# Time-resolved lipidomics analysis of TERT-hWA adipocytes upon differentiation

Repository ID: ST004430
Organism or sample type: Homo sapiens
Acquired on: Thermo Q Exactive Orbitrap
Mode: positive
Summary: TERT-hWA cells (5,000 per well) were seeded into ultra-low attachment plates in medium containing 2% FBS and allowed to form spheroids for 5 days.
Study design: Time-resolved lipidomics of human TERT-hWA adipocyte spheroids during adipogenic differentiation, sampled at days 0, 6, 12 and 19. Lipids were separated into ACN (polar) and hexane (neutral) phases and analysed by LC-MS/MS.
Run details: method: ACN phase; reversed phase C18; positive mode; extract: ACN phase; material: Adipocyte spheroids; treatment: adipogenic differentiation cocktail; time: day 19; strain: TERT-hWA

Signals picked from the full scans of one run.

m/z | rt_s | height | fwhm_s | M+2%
590.552 | 789 | 7.3e4 | 11 | -
492.442 | 789 | 6.1e4 | 11 | -
750.561 | 789 | 4.0e4 | 21 | -
286.274 | 789 | 3.8e4 | 45 | -
943.737 | 792 | 9.7e4 | 27 | -
765.579 | 792 | 4.4e4 | 30 | -
271.227 | 792 | 4.3e4 | 185 | -
379.253 | 792 | 3.7e4 | 29 | -
786.254 | 794 | 1.0e5 | 11 | -
316.176 | 794 | 5.1e4 | 131 | -
776.807 | 794 | 4.3e4 | 24 | -
271.190 | 794 | 4.1e4 | 16 | -
260.194 | 794 | 3.6e4 | 46 | -
322.223 | 797 | 5.9e4 | 336 | -
630.806 | 797 | 4.7e4 | 203 | -
276.120 | 797 | 4.4e4 | 281 | -
366.264 | 800 | 4.9e4 | 37 | -
257.100 | 800 | 4.8e4 | 65 | -
400.828 | 800 | 4.1e4 | 29 | -
756.591 | 802 | 5.7e4 | 19 | -
300.254 | 802 | 4.0e4 | 81 | -
820.779 | 802 | 3.8e4 | 40 | -
427.246 | 805 | 3.9e4 | 105 | -
283.176 | 805 | 3.5e4 | 16 | -
799.670 | 808 | 9.0e4 | 48 | -
399.251 | 808 | 4.8e4 | 89 | -
626.215 | 808 | 3.7e4 | 24 | -
652.673 | 810 | 1.5e5 | 13 | -
596.610 | 810 | 1.2e5 | 13 | -
624.642 | 810 | 7.5e4 | 21 | -
659.501 | 810 | 6.5e4 | 11 | -
639.660 | 810 | 5.8e4 | 13 | -
258.171 | 810 | 4.8e4 | 131 | -
818.190 | 816 | 1.9e5 | 19 | -
819.191 | 816 | 1.6e5 | 19 | 37
633.486 | 818 | 9.6e4 | 13 | -
752.558 | 818 | 8.4e4 | 13 | -
352.234 | 818 | 5.4e4 | 228 | -
582.863 | 818 | 3.9e4 | 51 | -
601.472 | 818 | 3.6e4 | 24 | -
297.169 | 818 | 3.4e4 | 29 | -
271.189 | 821 | 4.4e4 | 21 | -
389.346 | 821 | 4.3e4 | 37 | -
765.579 | 821 | 3.5e4 | 21 | -
546.344 | 824 | 5.0e4 | 174 | -
802.634 | 824 | 3.7e4 | 21 | -
470.813 | 824 | 3.7e4 | 80 | -
586.541 | 826 | 8.0e4 | 11 | -
326.254 | 826 | 3.8e4 | 40 | -
420.260 | 829 | 5.2e4 | 445 | -
455.314 | 829 | 4.6e4 | 93 | -
342.301 | 829 | 3.8e4 | 32 | -
726.288 | 832 | 1.8e5 | 13 | 46
276.181 | 832 | 4.2e4 | 51 | -
320.244 | 832 | 4.1e4 | 13 | -
480.159 | 832 | 3.9e4 | 24 | -
772.622 | 834 | 7.8e4 | 53 | -
310.223 | 840 | 4.8e4 | 333 | -
397.184 | 840 | 4.1e4 | 29 | -
685.538 | 842 | 1.6e5 | 27 | -
701.512 | 842 | 5.2e4 | 21 | -
832.665 | 845 | 8.0e4 | 13 | -
810.683 | 845 | 7.8e4 | 13 | -
792.672 | 845 | 6.4e4 | 16 | -
309.284 | 845 | 3.8e4 | 56 | -
582.863 | 845 | 3.4e4 | 16 | -
835.668 | 848 | 1.3e5 | 40 | -
797.628 | 848 | 9.4e4 | 24 | -
258.207 | 848 | 3.5e4 | 13 | -
456.230 | 853 | 5.7e4 | 607 | -
836.671 | 856 | 5.9e4 | 48 | -
344.035 | 856 | 3.5e4 | 53 | -
276.181 | 858 | 4.3e4 | 61 | -
954.757 | 858 | 3.6e4 | 32 | -
407.282 | 858 | 3.6e4 | 19 | -
305.245 | 861 | 4.0e4 | 51 | -
389.347 | 864 | 4.0e4 | 56 | -
601.473 | 864 | 3.6e4 | 29 | -
462.147 | 866 | 6.6e4 | 169 | -
702.414 | 866 | 5.8e4 | 19 | -
476.905 | 866 | 4.2e4 | 144 | -
319.285 | 866 | 3.8e4 | 29 | -
312.253 | 866 | 3.7e4 | 29 | -
296.244 | 866 | 3.7e4 | 40 | -
390.249 | 866 | 3.7e4 | 21 | -
480.159 | 866 | 3.7e4 | 29 | -
327.382 | 869 | 4.3e4 | 56 | -
338.269 | 869 | 3.9e4 | 27 | -
427.847 | 869 | 3.8e4 | 40 | -
806.650 | 872 | 6.2e4 | 11 | -
377.327 | 874 | 4.6e4 | 93 | -
373.140 | 874 | 4.0e4 | 32 | -
348.202 | 874 | 3.7e4 | 24 | -
582.863 | 874 | 3.6e4 | 21 | -
809.652 | 880 | 4.3e4 | 29 | -
286.275 | 880 | 4.1e4 | 40 | -
283.176 | 880 | 3.7e4 | 24 | -
283.190 | 882 | 4.9e4 | 112 | -
427.246 | 885 | 4.1e4 | 32 | -
375.215 | 885 | 3.9e4 | 67 | -
352.984 | 885 | 3.8e4 | 32 | -
803.545 | 885 | 3.6e4 | 19 | -
271.227 | 888 | 4.4e4 | 32 | -
789.677 | 890 | 4.8e4 | 43 | -
368.872 | 890 | 3.3e4 | 21 | -
468.816 | 893 | 4.1e4 | 37 | -
432.919 | 893 | 3.5e4 | 32 | -
513.372 | 896 | 4.1e4 | 85 | -
536.804 | 896 | 3.9e4 | 32 | -
625.851 | 896 | 3.8e4 | 46 | -
261.131 | 898 | 5.1e4 | 51 | -
305.245 | 898 | 4.3e4 | 16 | -
383.169 | 898 | 3.9e4 | 85 | -
800.306 | 901 | 8.6e4 | 13 | -
640.589 | 901 | 5.9e4 | 30 | -
306.192 | 901 | 5.8e4 | 452 | -
330.170 | 901 | 4.3e4 | 61 | -
645.544 | 904 | 8.4e4 | 32 | -
277.178 | 904 | 4.7e4 | 38 | -
762.220 | 904 | 4.2e4 | 27 | -
284.186 | 904 | 3.9e4 | 53 | -
489.877 | 904 | 3.3e4 | 21 | -
694.720 | 906 | 8.0e4 | 16 | -
631.555 | 906 | 5.7e4 | 13 | -
276.217 | 906 | 5.1e4 | 392 | -
300.114 | 906 | 3.7e4 | 51 | -
708.615 | 909 | 5.2e4 | 27 | -
713.570 | 909 | 4.8e4 | 24 | -
820.779 | 909 | 4.6e4 | 107 | -
397.184 | 909 | 4.4e4 | 56 | -
495.835 | 909 | 3.5e4 | 27 | -
619.528 | 912 | 8.3e4 | 11 | -
258.207 | 912 | 4.3e4 | 110 | -
265.105 | 912 | 4.0e4 | 24 | -
342.301 | 914 | 3.9e4 | 48 | -
702.537 | 917 | 5.1e4 | 72 | -
341.194 | 917 | 4.2e4 | 30 | -
954.757 | 917 | 3.7e4 | 48 | -
402.825 | 920 | 4.3e4 | 94 | -
429.320 | 920 | 4.2e4 | 38 | -
271.227 | 920 | 4.1e4 | 24 | -
260.194 | 923 | 4.2e4 | 75 | -
488.956 | 923 | 4.1e4 | 77 | -
427.847 | 923 | 3.5e4 | 19 | -
801.686 | 930 | 9.1e4 | 46 | -
536.804 | 930 | 4.0e4 | 21 | -
285.243 | 933 | 3.7e4 | 53 | -
305.245 | 936 | 4.9e4 | 48 | -
427.246 | 936 | 4.0e4 | 27 | -
688.201 | 936 | 3.7e4 | 40 | -
315.150 | 938 | 3.4e4 | 24 | -
677.513 | 941 | 8.5e4 | 13 | -
328.321 | 941 | 3.6e4 | 51 | -
309.284 | 944 | 4.6e4 | 43 | -
845.800 | 944 | 4.4e4 | 123 | -
582.863 | 944 | 3.9e4 | 21 | -
322.296 | 944 | 3.8e4 | 75 | -
834.681 | 946 | 1.3e5 | 13 | -
812.699 | 946 | 1.1e5 | 16 | -
820.779 | 946 | 4.7e4 | 56 | -
495.835 | 946 | 4.5e4 | 35 | -
310.201 | 946 | 4.3e4 | 43 | -
353.158 | 946 | 4.0e4 | 59 | -
351.179 | 946 | 3.9e4 | 16 | -
295.943 | 946 | 3.5e4 | 35 | -
359.254 | 949 | 4.0e4 | 48 | -
393.288 | 952 | 4.2e4 | 45 | -
381.341 | 952 | 4.1e4 | 27 | -
399.200 | 952 | 3.8e4 | 27 | -
316.176 | 955 | 4.8e4 | 171 | -
864.766 | 955 | 4.4e4 | 14 | -
271.227 | 955 | 3.5e4 | 24 | -
276.120 | 957 | 4.5e4 | 27 | -
330.170 | 960 | 4.0e4 | 22 | -
277.178 | 960 | 3.8e4 | 13 | -
488.956 | 960 | 3.8e4 | 13 | -
869.722 | 963 | 6.0e4 | 30 | -
547.473 | 963 | 4.2e4 | 13 | -
843.705 | 965 | 1.2e5 | 13 | -
327.382 | 965 | 4.3e4 | 104 | -
320.244 | 965 | 4.2e4 | 46 | -
888.767 | 965 | 3.6e4 | 32 | -
536.804 | 968 | 4.3e4 | 75 | -
302.233 | 971 | 4.5e4 | 16 | -
505.365 | 971 | 3.4e4 | 21 | -
837.683 | 973 | 4.9e4 | 40 | -
980.280 | 979 | 1.9e5 | 13 | -
606.788 | 979 | 3.7e4 | 43 | -
480.158 | 981 | 4.5e4 | 107 | -
319.285 | 981 | 3.9e4 | 24 | -
336.238 | 981 | 3.8e4 | 21 | -
381.341 | 981 | 3.6e4 | 19 | -
309.284 | 984 | 4.3e4 | 21 | -
470.813 | 984 | 4.3e4 | 24 | -
479.394 | 984 | 4.2e4 | 48 | -
283.175 | 984 | 3.9e4 | 30 | -
562.521 | 984 | 3.6e4 | 21 | -
341.267 | 984 | 3.5e4 | 24 | -
731.560 | 989 | 7.2e4 | 19 | -
310.201 | 992 | 4.4e4 | 19 | -
